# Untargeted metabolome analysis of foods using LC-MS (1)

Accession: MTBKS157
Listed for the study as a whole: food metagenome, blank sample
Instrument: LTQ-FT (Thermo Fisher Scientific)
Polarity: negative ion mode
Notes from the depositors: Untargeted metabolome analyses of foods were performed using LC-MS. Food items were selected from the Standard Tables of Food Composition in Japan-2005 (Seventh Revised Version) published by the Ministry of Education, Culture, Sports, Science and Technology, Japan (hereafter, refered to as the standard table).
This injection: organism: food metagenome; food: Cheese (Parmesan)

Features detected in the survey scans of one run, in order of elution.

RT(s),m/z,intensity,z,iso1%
625,616.997,8.1e4,1,45
626,518.995,2.4e5,1,6
626,503.017,1.6e5,1,18
626,534.972,1.2e5,1,12
626,863.034,1.0e5,1,53
626,879.011,8.3e4,1,39
628,733.075,2.1e5,1,35
628,749.052,1.8e5,1,26
628,373.059,1.2e5,1,20
628,963.134,9.3e4,1,45
628,717.097,8.2e4,1,44
628,765.030,6.8e4,1,23
630,635.072,1.5e5,1,15
630,979.113,7.7e4,1,33
632,619.094,3.5e5,1,19
632,603.117,2.3e5,1,28
632,389.037,2.2e5,1,10
632,833.175,2.0e5,1,41
632,849.153,1.3e5,1,32
632,1063.236,7.4e4,1,54
632,817.198,7.2e4,1,63
633,405.014,1.5e5,-,-
633,949.253,1.5e5,1,44
633,965.231,7.1e4,1,28
635,719.194,3.8e5,1,27
635,703.217,2.1e5,1,39
635,933.276,1.8e5,1,56
635,735.172,1.5e5,1,25
635,1049.354,1.5e5,1,41
637,819.294,3.1e5,1,37
637,489.137,3.0e5,1,11
637,803.317,2.3e5,1,44
637,473.159,1.5e5,1,8
637,1033.376,1.5e5,1,57
637,259.079,1.1e5,-,-
637,1149.455,9.1e4,1,63
638,589.237,3.1e5,1,21
638,505.114,2.4e5,-,-
638,605.214,2.3e5,1,21
638,359.179,2.1e5,1,13
638,919.395,1.6e5,1,41
638,573.259,1.5e5,1,27
638,835.272,1.5e5,1,27
638,935.373,1.2e5,1,27
638,689.336,9.8e4,1,24
638,903.419,9.4e4,1,61
638,1133.478,8.7e4,1,78
642,887.282,1.4e5,1,35
642,903.261,9.3e4,1,38
642,971.406,9.1e4,1,57
642,787.182,8.4e4,1,35
643,757.324,2.2e5,1,32
643,987.384,1.6e5,1,42
643,1087.483,9.9e4,1,60
643,871.305,9.4e4,1,49
643,1003.360,9.2e4,1,36
643,641.247,8.2e4,1,38
645,657.223,2.7e5,1,27
645,773.301,1.9e5,1,29
645,673.202,1.8e5,1,22
645,557.124,1.3e5,1,15
645,275.056,1.2e5,1,10
645,1055.371,1.2e5,1,49
645,375.156,1.0e5,1,12
645,1155.472,8.3e4,1,61
645,1103.461,7.5e4,1,36
647,573.102,9.1e4,1,21
647,955.270,7.1e4,1,37
649,725.211,1.8e5,1,33
649,825.312,1.8e5,1,43
649,741.188,1.6e5,1,21
649,427.166,1.6e5,1,11
649,841.289,1.4e5,1,29
649,527.267,1.1e5,1,21
649,925.412,1.1e5,1,49
649,625.111,9.8e4,1,18
649,941.390,9.7e4,1,45
649,543.244,9.4e4,1,23
649,909.278,9.1e4,1,35
649,641.089,7.4e4,-,-
649,327.066,7.0e4,-,-
651,611.231,2.7e5,1,20
651,595.254,1.4e5,1,23
651,443.144,1.4e5,1,15
651,893.300,1.2e5,1,40
651,1009.377,9.9e4,1,37
651,993.401,9.2e4,1,48
651,793.199,8.5e4,1,33
651,809.177,7.3e4,1,31
653,679.218,2.2e5,1,21
653,511.131,1.8e5,1,15
653,563.141,1.6e5,1,15
653,779.318,1.5e5,1,21
653,663.241,1.4e5,1,26
653,495.154,1.1e5,-,-
653,711.331,7.8e4,1,30
653,1061.389,7.6e4,1,56
653,763.341,7.2e4,1,43
655,579.119,2.1e5,1,17
655,747.206,2.0e5,1,19
